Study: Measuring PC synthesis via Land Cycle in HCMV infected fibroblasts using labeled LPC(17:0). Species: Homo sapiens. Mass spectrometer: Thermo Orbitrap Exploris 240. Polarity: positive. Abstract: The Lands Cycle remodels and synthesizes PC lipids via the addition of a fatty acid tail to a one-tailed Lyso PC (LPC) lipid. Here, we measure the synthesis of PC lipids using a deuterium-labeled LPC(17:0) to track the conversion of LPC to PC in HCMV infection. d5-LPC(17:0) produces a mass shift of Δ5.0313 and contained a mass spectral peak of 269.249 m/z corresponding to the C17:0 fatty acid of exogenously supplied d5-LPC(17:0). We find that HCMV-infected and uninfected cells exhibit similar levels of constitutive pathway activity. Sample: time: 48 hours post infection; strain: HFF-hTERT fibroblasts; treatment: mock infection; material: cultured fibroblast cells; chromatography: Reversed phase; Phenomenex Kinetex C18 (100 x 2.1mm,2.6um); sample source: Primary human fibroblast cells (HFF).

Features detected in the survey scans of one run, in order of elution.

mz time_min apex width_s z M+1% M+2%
333.2999 4.86 9.9e4 23 - - -
562.2879 4.86 5.3e4 11 - - -
311.2578 4.86 4.9e4 16 - - -
438.2980 4.87 8.4e4 11 1 35 -
514.3806 4.88 1.9e5 12 - - -
678.4344 4.88 1.4e5 12 1 36 -
526.3150 4.88 1.3e5 29 - - -
339.2506 4.88 8.0e4 9 1 29 -
312.2897 4.88 7.1e4 9 - - -
299.2580 4.88 6.8e4 12 - - -
537.3687 4.89 2.4e5 11 1 34 -
280.2634 4.89 1.9e5 11 1 24 -
279.2319 4.89 8.3e4 15 - - -
490.2904 4.90 9.7e4 10 1 31 -
665.5000 4.90 8.0e4 4 2 73 -
556.3973 4.90 5.5e4 3 - - -
219.2107 4.90 5.2e4 19 - - -
511.3590 4.91 2.4e5 12 - - -
468.3085 4.91 1.5e5 10 1 34 -
660.4237 4.91 9.8e4 6 - - -
482.3606 4.91 9.7e4 11 - - -
627.4391 4.91 9.1e4 9 1 37 -
420.3320 4.91 8.3e4 9 - - -
672.4218 4.91 6.7e4 11 - - -
761.5825 4.91 6.4e4 5 - - -
558.3189 4.91 6.2e4 11 - - -
480.3450 4.91 5.4e4 11 - - -
646.4079 4.91 4.9e4 10 - - -
716.5518 4.92 1.1e5 8 1 45 -
760.5788 4.92 7.6e4 8 - - -
263.2369 4.94 1.2e5 12 - - -
546.3189 4.94 7.7e4 9 - - -
570.4731 4.94 5.9e4 10 1 47 -
390.3133 4.95 1.0e5 9 - - -
494.3242 4.95 5.9e4 9 - - -
377.2663 4.96 2.5e5 9 - - -
672.5255 4.96 1.1e5 8 1 53 -
429.0887 4.96 5.3e4 43 - - -
245.2264 4.96 5.3e4 6 - - -
628.4991 4.97 1.4e5 8 - - -
